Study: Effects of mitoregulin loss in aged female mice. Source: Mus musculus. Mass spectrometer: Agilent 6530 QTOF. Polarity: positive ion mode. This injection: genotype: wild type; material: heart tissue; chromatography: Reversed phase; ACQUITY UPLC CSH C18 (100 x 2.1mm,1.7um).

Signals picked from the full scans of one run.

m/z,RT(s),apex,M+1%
681.767,257,1.9e3,117
480.562,257,1.7e3,-
850.544,257,5.1e3,95
225.208,257,2.9e3,-
567.366,257,2.9e3,91
743.450,257,2.1e3,-
480.811,257,2.0e3,-
173.078,257,1.8e3,-
389.261,258,5.4e3,33
646.670,258,2.2e3,-
743.794,258,1.8e3,81
435.309,259,5.3e3,-
317.145,259,5.1e3,-
646.423,259,3.1e3,-
429.244,259,2.1e3,-
211.187,259,1.8e3,-
455.334,259,1.4e4,24
454.425,259,3.4e3,-
450.378,259,3.0e3,-
511.286,259,2.2e3,-
385.271,259,1.6e3,-
460.272,260,3.2e3,-
331.160,260,3.0e3,-
414.273,261,3.7e3,-
421.196,261,3.5e3,37
436.336,261,1.6e3,-
322.310,262,7.5e3,25
656.435,262,1.3e4,57
586.358,262,1.1e4,52
569.333,262,4.0e3,47
456.343,262,3.2e3,-
404.343,262,1.6e3,-
544.392,263,1.1e4,42
502.318,263,1.1e4,-
284.294,263,9.0e3,21
433.243,263,5.6e3,-
670.451,263,5.5e3,58
595.505,263,3.2e3,-
488.303,263,1.8e3,-
558.407,264,1.2e4,39
